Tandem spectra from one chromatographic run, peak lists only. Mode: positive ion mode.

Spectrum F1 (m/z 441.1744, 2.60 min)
(149.0571,5)|(201.0427,8)|(217.0742,5)|(233.0781,10)|(243.0532,6)|(251.1284,10)|(252.1327,6)|(255.1207,7)|(261.0666,9)|(441.1740,100).

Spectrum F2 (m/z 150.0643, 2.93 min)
(77.0391,20)|(95.0498,20)|(105.0347,100)|(106.0387,14)|(150.0633,5).

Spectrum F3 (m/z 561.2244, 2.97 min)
(213.0435,8)|(231.0553,36)|(232.0575,3)|(249.0656,70)|(250.0681,7)|(337.1065,2)|(387.1345,100)|(388.1375,20)|(389.1389,4)|(405.1450,5).

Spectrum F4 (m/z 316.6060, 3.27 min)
(95.0495,2)|(98.9747,2)|(105.0341,36)|(149.0607,100)|(150.0636,12)|(151.0414,3)|(167.0720,4)|(187.0755,2)|(209.0475,2)|(249.1111,2).

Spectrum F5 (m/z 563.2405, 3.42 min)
(245.0726,12)|(247.0954,6)|(263.0811,24)|(267.1580,6)|(301.0984,35)|(302.1004,5)|(319.1082,100)|(320.1118,15)|(337.1061,6)|(563.2386,6).

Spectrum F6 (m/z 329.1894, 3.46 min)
(105.0332,14)|(133.0857,4)|(149.0607,100)|(153.0898,4)|(163.1129,4)|(211.0743,9)|(237.0937,8)|(245.0469,5)|(247.0850,9)|(301.1325,8).

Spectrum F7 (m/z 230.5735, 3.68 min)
(95.0500,10)|(105.0346,100)|(106.0377,9)|(149.0607,50)|(160.9920,15)|(163.0283,8)|(179.0029,38)|(197.0132,72)|(215.0242,100)|(216.0288,8).

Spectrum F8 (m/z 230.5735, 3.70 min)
(77.0392,7)|(95.0490,12)|(105.0347,100)|(106.0383,9)|(149.0607,48)|(160.9920,14)|(179.0028,36)|(197.0136,71)|(215.0242,94)|(216.0262,9).

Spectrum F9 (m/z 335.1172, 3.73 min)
(105.0340,69)|(149.0610,24)|(163.0289,17)|(179.0037,22)|(181.0395,13)|(197.0136,34)|(215.0243,58)|(230.0719,100)|(267.0566,29)|(285.0663,48).

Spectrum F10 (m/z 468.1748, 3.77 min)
(105.0345,23)|(186.0634,16)|(195.0706,17)|(258.0848,24)|(267.0897,39)|(273.0990,27)|(282.1022,34)|(285.0675,23)|(363.1292,100)|(371.1200,21).

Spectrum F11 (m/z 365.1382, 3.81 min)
(105.0332,18)|(179.0035,32)|(186.0652,13)|(197.0132,58)|(215.0231,90)|(251.1280,46)|(267.0560,27)|(349.2004,35)|(363.1871,17)|(365.1373,100).

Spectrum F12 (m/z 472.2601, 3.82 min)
(177.1117,7)|(233.0811,18)|(237.0921,6)|(261.1119,7)|(265.1421,7)|(279.1410,13)|(297.1497,7)|(469.2509,22)|(469.7561,15)|(472.2602,100).

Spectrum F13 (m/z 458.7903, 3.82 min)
(89.0591,29)|(133.0864,55)|(177.1133,18)|(221.1393,14)|(233.0796,100)|(234.0861,18)|(249.1490,22)|(251.1290,12)|(267.0556,11)|(457.2403,14).

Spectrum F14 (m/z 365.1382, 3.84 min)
(160.9933,17)|(179.0027,24)|(197.0127,53)|(215.0239,75)|(247.0869,15)|(251.1271,62)|(267.0545,17)|(349.1979,46)|(363.1785,15)|(365.1374,100).

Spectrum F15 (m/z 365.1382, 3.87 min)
(105.0330,12)|(197.0159,29)|(215.0227,45)|(251.1265,66)|(267.0556,15)|(285.0675,13)|(347.1845,15)|(349.1969,35)|(363.1819,20)|(365.1363,100).

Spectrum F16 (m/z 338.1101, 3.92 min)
(105.0348,36)|(137.0560,28)|(160.9938,26)|(179.0021,44)|(197.0139,97)|(215.0250,91)|(231.0953,23)|(285.0667,38)|(336.1900,85)|(338.1085,100).

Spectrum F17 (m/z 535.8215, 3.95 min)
(89.0609,60)|(133.0856,100)|(144.0778,49)|(166.0915,44)|(177.1133,58)|(277.0974,34)|(325.1249,49)|(337.1059,51)|(533.2444,26)|(533.2806,32).

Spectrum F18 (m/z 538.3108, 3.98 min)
(89.0603,50)|(102.0690,29)|(124.0814,27)|(133.0875,100)|(177.1128,40)|(243.0923,27)|(261.1049,35)|(325.1285,21)|(337.1061,40)|(535.2879,58).

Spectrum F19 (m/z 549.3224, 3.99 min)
(89.0595,6)|(133.0860,9)|(144.0756,2)|(166.0926,2)|(177.1146,4)|(233.0796,14)|(337.1068,100)|(338.1104,16)|(365.1390,5)|(547.2741,2).

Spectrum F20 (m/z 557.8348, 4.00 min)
(89.0601,46)|(133.0870,100)|(144.0784,28)|(166.0921,32)|(177.1136,52)|(259.0862,51)|(277.0977,73)|(337.1057,33)|(349.1642,26)|(349.1978,28).

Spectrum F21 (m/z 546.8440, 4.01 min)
(89.0592,3)|(133.0874,6)|(177.1109,2)|(233.0802,13)|(335.1844,4)|(337.1071,100)|(338.1096,18)|(339.1150,3)|(365.1412,2)|(545.2790,2).

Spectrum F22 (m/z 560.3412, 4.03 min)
(89.0608,33)|(102.0683,18)|(133.0865,39)|(149.0603,18)|(177.1142,34)|(249.1474,24)|(337.1053,100)|(338.1107,26)|(349.1645,24)|(349.1998,20).

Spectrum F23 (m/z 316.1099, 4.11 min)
(98.9779,2)|(105.0341,34)|(106.0369,3)|(107.0492,6)|(133.0665,2)|(149.0607,100)|(150.0639,11)|(151.0699,2)|(211.0789,2)|(219.0192,2).

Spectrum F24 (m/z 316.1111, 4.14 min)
(95.0495,1)|(105.0341,34)|(106.0371,3)|(107.0492,6)|(108.0541,2)|(133.0652,4)|(149.0604,100)|(150.0643,11)|(211.0766,2)|(250.0874,1).

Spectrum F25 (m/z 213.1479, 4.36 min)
(77.0386,9)|(95.0502,14)|(105.0338,100)|(106.0371,11)|(107.0869,4)|(133.1039,7)|(149.0608,51)|(150.0648,9).

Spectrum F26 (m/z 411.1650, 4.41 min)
(149.0575,33)|(149.0995,67)|(215.0265,32)|(291.1212,66)|(351.1439,94)|(373.2249,44)|(409.1861,32)|(409.2234,66)|(409.2599,72)|(411.1703,100).

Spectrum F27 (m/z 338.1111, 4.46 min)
(105.0379,34)|(149.0978,24)|(151.0757,43)|(167.0708,26)|(203.0732,25)|(215.0222,28)|(253.0216,39)|(273.1066,25)|(336.1892,58)|(338.1112,100).

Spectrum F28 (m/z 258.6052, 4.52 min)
(105.0345,100)|(106.0376,10)|(160.9917,10)|(163.0768,39)|(164.0800,5)|(179.0036,25)|(197.0139,40)|(211.0289,4)|(215.0246,67)|(216.0261,5).

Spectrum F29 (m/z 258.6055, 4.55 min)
(105.0347,100)|(106.0371,5)|(160.9919,9)|(163.0775,48)|(164.0816,5)|(179.0039,23)|(197.0145,44)|(198.0164,5)|(215.0246,66)|(216.0288,8).

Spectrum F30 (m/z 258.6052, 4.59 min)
(105.0345,77)|(106.0376,7)|(160.9928,15)|(163.0770,26)|(179.0041,38)|(197.0139,68)|(198.0176,5)|(215.0247,100)|(216.0289,10)|(233.0344,6).

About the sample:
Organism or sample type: Homo sapiens
MS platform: maXis
Preparation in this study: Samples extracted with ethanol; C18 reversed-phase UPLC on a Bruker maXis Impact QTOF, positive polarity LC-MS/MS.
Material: skin swab
Method: C18 RP-UPLC maXis Impact positive mode
Clinical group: healthy late preterm infant
